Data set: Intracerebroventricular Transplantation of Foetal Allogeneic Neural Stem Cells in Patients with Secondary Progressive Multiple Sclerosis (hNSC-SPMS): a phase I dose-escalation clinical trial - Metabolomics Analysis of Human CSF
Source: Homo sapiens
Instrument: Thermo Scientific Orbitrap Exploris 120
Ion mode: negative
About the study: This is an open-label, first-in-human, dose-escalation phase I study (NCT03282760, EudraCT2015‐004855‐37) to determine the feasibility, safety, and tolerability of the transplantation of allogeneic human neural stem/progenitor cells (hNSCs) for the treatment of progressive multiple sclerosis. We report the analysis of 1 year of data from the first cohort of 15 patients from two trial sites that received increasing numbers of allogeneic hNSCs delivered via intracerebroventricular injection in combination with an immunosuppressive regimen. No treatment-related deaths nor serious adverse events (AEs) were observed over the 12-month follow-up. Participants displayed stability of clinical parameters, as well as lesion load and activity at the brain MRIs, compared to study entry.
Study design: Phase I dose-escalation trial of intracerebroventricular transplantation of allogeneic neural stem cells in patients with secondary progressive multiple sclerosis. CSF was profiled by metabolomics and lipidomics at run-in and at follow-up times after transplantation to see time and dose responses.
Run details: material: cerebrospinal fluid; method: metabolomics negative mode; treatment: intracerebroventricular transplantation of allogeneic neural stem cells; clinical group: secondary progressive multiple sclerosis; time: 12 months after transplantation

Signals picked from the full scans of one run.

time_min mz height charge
3.37 533.3520 3.4e5 1
3.37 473.3852 3.0e5 1
3.37 455.2315 2.8e5 1
3.37 683.5830 2.5e5 -
3.37 701.5942 2.3e5 1
3.37 326.1878 1.3e5 -
3.37 873.6499 1.2e5 1
3.37 161.0218 8.6e4 -
3.37 561.3647 6.6e4 -
3.37 581.1040 7.5e5 1
3.37 641.5730 3.9e5 1
3.37 401.3102 3.3e5 -
3.37 617.4822 2.3e5 -
3.37 618.4845 1.5e5 -
3.37 365.1642 1.4e5 -
3.37 584.1020 9.4e4 -
3.37 611.3838 9.3e4 -
3.37 785.6693 8.5e4 -
3.37 163.0401 8.2e4 -
3.37 241.2174 8.1e4 -
3.37 128.0353 7.8e4 -
3.38 135.0425 7.5e4 -
3.38 136.8631 1.9e5 -
3.38 678.5524 1.5e5 -
3.38 429.2130 7.5e4 -
3.39 587.3392 5.1e5 1
3.39 822.1664 3.2e5 1
3.39 443.2420 2.7e5 -
3.39 371.0658 2.2e5 -
3.39 512.3617 2.1e5 -
3.39 653.4591 1.7e5 -
3.39 679.5468 1.3e5 -
3.39 825.1647 1.3e5 -
3.39 445.2393 1.1e5 -
3.39 172.9580 1.1e5 -
3.39 241.0389 1.0e5 -
3.39 441.2629 9.3e4 -
3.39 655.4564 7.8e4 -
3.39 821.5664 6.4e4 -
3.39 795.1471 1.2e6 1
3.39 821.1165 7.6e5 1
3.39 859.0907 5.8e5 1
3.39 857.0928 5.2e5 1
3.39 815.1787 4.3e5 -
3.39 816.1785 3.6e5 1
3.39 583.1015 1.9e5 -
3.39 93.0206 1.6e5 -
3.39 731.0671 1.6e5 1
3.39 631.0783 1.4e5 -
3.39 844.6071 1.4e5 -
3.39 180.0336 1.4e5 -
3.39 885.1130 1.3e5 1
3.39 884.1121 1.1e5 -
3.39 877.1596 1.0e5 -
3.39 277.1843 8.0e4 -
3.39 340.2032 7.8e4 -
3.39 655.0867 7.3e4 3
3.39 567.0883 7.1e4 -
3.39 599.1312 6.1e4 -
3.40 951.1249 6.1e5 -
3.40 875.1601 5.6e5 -
3.40 746.1685 5.1e5 -
3.40 730.1787 3.5e5 -
3.40 132.9002 1.5e5 -
3.40 367.2434 1.4e5 -
3.40 612.1334 1.1e5 -
3.40 803.1605 8.9e4 -
3.40 194.9058 8.4e4 -
3.40 279.1636 6.9e4 -
3.40 792.5760 6.3e4 -
3.40 171.8311 6.1e4 -
3.40 735.1445 9.1e4 -
3.40 581.1402 6.6e4 -
3.41 87.0088 1.1e5 -
3.41 261.9846 6.9e4 -
3.41 874.1615 1.3e6 -
3.41 729.1780 5.6e5 -
3.41 952.1254 5.4e5 1
3.41 365.2464 3.1e5 -
3.41 876.1593 2.3e5 -
3.41 731.1756 2.3e5 1
3.41 136.8633 1.9e5 -
3.41 425.0711 9.8e4 -
3.41 248.5817 9.0e4 -
3.41 804.1608 8.2e4 -
3.41 826.1437 8.0e4 -
3.41 168.9893 7.4e4 -
3.41 750.1663 6.4e4 -
3.42 647.1098 6.7e4 -
3.42 190.8848 6.1e4 -
3.43 269.2486 3.2e5 1
3.43 158.9118 9.2e4 -
3.44 863.0732 3.5e5 -
3.44 786.1079 1.7e5 -
3.44 93.0207 1.5e5 -
3.44 180.0336 1.2e5 -
3.44 811.1313 1.2e5 -
3.44 825.1420 1.1e5 -
3.44 865.0724 1.0e5 -
3.45 125.9002 1.7e5 -
